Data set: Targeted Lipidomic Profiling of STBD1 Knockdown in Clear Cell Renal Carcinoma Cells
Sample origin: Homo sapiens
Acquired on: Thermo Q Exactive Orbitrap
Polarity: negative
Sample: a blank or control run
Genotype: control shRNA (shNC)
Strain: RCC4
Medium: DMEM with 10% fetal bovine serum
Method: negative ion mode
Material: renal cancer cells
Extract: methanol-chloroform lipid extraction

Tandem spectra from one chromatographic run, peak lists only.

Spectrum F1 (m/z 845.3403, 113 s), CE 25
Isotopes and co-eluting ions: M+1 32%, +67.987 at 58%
strong (>30%): 112.9842
medium (5-30%): 180.9713 248.9616 330.7980

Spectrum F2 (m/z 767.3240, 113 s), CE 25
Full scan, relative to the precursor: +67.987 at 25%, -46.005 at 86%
strong (>30%): 102.9550 244.1068 599.7730 665.5689
medium (5-30%): 234.2413 278.2761

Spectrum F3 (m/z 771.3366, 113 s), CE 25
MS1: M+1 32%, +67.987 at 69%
strong (>30%): 174.9556
medium (5-30%): 140.8356 264.0790 351.8942 515.1842

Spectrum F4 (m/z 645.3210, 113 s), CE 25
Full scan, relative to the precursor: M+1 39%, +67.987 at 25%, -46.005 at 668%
strong (>30%): 116.9271
medium (5-30%): 94.1139 196.1046 199.1329 223.9626 247.7719 262.3247 275.1177 581.3452 581.4370

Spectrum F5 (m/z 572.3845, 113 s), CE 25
strong (>30%): 287.2863 512.3627
medium (5-30%): 224.0690
weak (<5%): 314.2550 372.3720 414.1037 512.2848

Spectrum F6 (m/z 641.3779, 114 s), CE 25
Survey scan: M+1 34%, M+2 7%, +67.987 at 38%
strong (>30%): 112.9844
weak (<5%): 173.0276 248.9521 470.7827 513.3680

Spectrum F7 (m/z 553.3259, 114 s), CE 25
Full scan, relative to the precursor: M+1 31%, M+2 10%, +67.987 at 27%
strong (>30%): 288.2929 485.3380
medium (5-30%): 97.4772 111.5213 117.7666 196.0377

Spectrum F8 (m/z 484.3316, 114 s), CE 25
strong (>30%): 287.2862
medium (5-30%): 196.0382 484.3292
weak (<5%): 84.9628

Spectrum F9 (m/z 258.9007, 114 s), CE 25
strong (>30%): 200.8584
medium (5-30%): 99.9244 146.9382
weak (<5%): 119.8982 215.8153 229.7406

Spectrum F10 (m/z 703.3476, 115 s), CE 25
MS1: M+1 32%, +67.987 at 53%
strong (>30%): 174.9552
medium (5-30%): 104.9017 139.0583 146.9604 254.0161 423.2824 469.3271

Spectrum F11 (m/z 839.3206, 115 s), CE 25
strong (>30%): 174.9545 242.9425 581.1960
medium (5-30%): 501.0649

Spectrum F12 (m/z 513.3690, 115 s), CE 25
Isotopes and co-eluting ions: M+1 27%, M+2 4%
strong (>30%): 288.2926 513.3689
medium (5-30%): 224.0689
weak (<5%): 78.9575 168.0420 242.0796
